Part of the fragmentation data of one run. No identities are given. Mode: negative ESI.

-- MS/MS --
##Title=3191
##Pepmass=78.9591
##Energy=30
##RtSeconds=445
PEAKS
64.007;0.9
78.959;100.0

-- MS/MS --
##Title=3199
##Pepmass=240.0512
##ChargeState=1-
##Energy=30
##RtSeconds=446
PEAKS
110.024;100.0
111.008;2.4
128.034;16.6
240.052;2.8

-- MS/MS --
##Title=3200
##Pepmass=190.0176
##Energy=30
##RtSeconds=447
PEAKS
68.051;45.0
87.009;65.0
101.951;46.4
102.948;94.1
111.008;87.2
112.039;100.0

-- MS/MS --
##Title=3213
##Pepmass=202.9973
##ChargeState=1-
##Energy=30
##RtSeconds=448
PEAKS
61.988;45.5
75.005;100.0
83.104;11.8
95.011;19.3
111.911;12.6
116.995;24.5
118.994;12.6
129.130;12.9
139.001;41.8
182.987;30.1
202.995;45.8

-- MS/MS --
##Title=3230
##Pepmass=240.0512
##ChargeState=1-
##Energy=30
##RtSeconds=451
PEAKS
110.024;100.0
111.008;2.3
128.035;14.6
196.061;1.1
240.051;3.2

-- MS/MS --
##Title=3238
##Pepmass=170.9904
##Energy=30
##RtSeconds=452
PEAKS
62.988;23.1
92.996;65.4
104.995;100.0
106.994;42.5
120.990;28.9
127.000;45.1
142.992;85.2
170.988;94.6

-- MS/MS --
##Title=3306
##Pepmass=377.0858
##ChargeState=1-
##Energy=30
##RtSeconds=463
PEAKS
247.843;26.9
341.110;100.0
363.348;24.9
377.085;43.5

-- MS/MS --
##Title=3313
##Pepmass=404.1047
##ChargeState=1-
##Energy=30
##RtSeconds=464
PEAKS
61.988;100.0
161.797;5.2
270.215;6.8
377.452;5.4

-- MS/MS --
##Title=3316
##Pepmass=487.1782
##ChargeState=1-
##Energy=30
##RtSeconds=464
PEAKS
62.067;2.5
127.050;11.1
145.061;100.0
341.108;4.7

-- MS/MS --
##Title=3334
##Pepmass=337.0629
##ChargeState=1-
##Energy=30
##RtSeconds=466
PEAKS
96.970;1.1
102.056;18.6
128.034;22.6
146.045;100.0
168.027;4.6
232.986;1.3
319.041;3.9

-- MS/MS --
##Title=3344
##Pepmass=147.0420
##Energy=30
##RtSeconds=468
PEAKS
58.959;1.3
85.049;1.5
87.926;1.4
102.056;28.4
102.949;2.1
103.059;100.0
104.060;2.0
119.890;1.4
123.927;1.4
128.034;1.3
129.038;44.2
130.022;1.2
130.039;2.2

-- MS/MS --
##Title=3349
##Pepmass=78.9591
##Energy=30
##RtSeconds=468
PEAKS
58.126;1.2
78.959;100.0

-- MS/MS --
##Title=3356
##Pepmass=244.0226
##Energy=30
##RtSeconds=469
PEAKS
59.670;45.9
114.674;58.3
120.505;64.5
146.045;100.0
166.463;60.0
227.297;57.6

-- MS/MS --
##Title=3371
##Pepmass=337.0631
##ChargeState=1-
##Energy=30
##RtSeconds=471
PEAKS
69.036;1.1
102.056;17.5
128.035;22.4
146.045;100.0
168.028;4.4
296.997;1.3
310.012;1.3
319.042;4.0
337.059;14.0

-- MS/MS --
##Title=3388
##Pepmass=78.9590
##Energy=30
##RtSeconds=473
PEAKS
64.007;1.6
78.959;100.0

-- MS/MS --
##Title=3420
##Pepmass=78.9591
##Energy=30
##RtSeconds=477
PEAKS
78.959;100.0
79.030;2.9

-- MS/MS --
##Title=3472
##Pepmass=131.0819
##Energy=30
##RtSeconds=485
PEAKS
71.475;19.9
97.370;17.1
131.082;100.0

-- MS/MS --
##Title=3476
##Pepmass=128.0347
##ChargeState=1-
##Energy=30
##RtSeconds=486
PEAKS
62.180;17.6
128.034;100.0

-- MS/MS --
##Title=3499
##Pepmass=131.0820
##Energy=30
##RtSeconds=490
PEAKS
128.067;33.9
131.082;100.0

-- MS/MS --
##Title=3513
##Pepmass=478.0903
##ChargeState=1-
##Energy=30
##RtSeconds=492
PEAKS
74.025;5.1
78.959;6.5
83.874;3.0
99.057;4.0
128.035;23.4
143.046;38.2
146.045;4.7
153.065;3.1
160.007;10.8
171.005;5.0
177.033;4.3
179.045;8.3
210.088;6.8
232.221;3.1
239.155;3.5
254.078;13.3
272.089;18.0
288.067;5.2
306.037;6.1
306.077;100.0

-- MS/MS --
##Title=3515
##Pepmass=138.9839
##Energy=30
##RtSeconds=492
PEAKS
61.744;99.9
84.659;77.8
94.995;100.0

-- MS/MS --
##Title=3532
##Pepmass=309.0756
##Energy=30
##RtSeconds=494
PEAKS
55.988;14.3
74.024;21.1
128.035;61.4
129.038;66.3
143.045;100.0
144.050;99.9
162.057;17.0
163.006;19.3
180.049;24.7
204.989;59.7
210.910;20.3
211.091;42.3
255.081;42.9
273.092;68.6
275.095;22.1
304.187;15.9
309.077;75.8

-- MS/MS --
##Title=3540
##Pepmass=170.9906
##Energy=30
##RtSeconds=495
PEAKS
78.959;100.0
96.970;7.1

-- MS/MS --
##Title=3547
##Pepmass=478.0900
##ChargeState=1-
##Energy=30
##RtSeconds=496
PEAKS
58.029;1.9
58.979;1.6
74.025;7.0
78.959;7.1
86.025;3.1
91.920;1.4
99.056;3.4
127.051;2.0
128.035;15.7
143.046;32.3
146.045;2.5
147.811;1.5
153.067;3.7
160.007;7.7
167.045;3.6
171.006;5.1
177.033;5.6
179.046;6.7
185.056;1.9
197.055;1.9
210.087;6.7
254.078;10.8
272.089;15.9
273.237;1.9
288.067;7.6
306.076;100.0
357.412;1.4
447.252;1.5

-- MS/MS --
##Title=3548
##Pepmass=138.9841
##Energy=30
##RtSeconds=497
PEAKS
70.011;26.6
74.989;38.4
94.995;100.0
138.984;38.6

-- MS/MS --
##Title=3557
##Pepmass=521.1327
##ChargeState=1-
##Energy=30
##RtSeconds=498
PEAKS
53.870;37.9
72.033;42.4
76.208;39.1
91.810;41.8
105.424;41.3
124.455;42.6
148.346;44.2
306.075;100.0

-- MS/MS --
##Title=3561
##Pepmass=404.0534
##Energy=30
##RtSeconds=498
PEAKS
65.008;55.4
67.002;72.1
306.079;100.0

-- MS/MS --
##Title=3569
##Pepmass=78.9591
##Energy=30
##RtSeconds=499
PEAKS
62.964;0.7
78.959;100.0

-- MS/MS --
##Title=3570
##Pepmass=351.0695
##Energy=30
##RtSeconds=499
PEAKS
56.240;93.7
72.070;100.0
78.693;96.4
78.959;92.4
90.627;85.8
97.814;88.5
120.177;98.8
297.486;95.8

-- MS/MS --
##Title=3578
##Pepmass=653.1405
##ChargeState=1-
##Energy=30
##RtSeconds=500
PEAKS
78.959;49.0
96.969;15.7
128.035;2.8
134.046;5.6
138.979;1.1
143.045;2.7
150.980;2.2
208.048;3.7
211.000;2.5
272.088;1.0
288.065;1.1
303.359;1.4
306.076;12.9
346.056;100.0

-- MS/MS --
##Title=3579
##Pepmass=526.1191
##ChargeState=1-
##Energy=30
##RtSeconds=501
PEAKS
57.040;77.6
157.067;73.8
294.068;81.1
336.375;100.0

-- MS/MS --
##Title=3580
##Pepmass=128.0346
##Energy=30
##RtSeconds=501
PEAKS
86.502;11.6
96.496;11.9
128.035;100.0

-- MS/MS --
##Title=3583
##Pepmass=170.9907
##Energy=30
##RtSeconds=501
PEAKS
78.959;100.0
96.970;7.4

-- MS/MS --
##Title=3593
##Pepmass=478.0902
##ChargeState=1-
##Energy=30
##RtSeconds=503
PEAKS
54.621;25.8
59.847;26.0
210.110;50.9
217.490;31.3
267.784;33.6
306.077;100.0

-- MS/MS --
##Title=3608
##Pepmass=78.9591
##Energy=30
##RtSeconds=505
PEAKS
50.463;1.7
78.959;100.0

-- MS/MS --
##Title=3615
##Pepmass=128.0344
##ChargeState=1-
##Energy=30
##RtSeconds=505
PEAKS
57.048;15.2
79.879;20.1
106.631;18.3
128.034;100.0

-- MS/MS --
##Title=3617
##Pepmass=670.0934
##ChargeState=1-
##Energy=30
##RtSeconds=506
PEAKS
78.959;51.7
80.008;5.2
83.955;5.0
96.970;25.7
100.042;4.5
171.110;4.8
204.939;4.9
323.028;100.0
346.057;17.3

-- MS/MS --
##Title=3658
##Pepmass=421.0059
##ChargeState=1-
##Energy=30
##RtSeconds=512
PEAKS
78.959;33.1
87.064;9.5
96.970;17.2
323.029;100.0

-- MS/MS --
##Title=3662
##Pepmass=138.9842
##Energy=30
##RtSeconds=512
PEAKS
80.657;100.0
129.060;98.3

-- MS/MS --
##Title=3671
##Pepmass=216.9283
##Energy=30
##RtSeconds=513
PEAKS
73.009;2.3
78.959;49.2
96.970;100.0
118.855;2.4
198.918;10.4

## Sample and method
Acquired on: Thermo Q Exactive HF hybrid Orbitrap
Sample: run type: pooled QC; chromatography: HILIC; XBridge BEH Amide (100 x 2.1mm,2.5um); material: HEK cells
Dataset: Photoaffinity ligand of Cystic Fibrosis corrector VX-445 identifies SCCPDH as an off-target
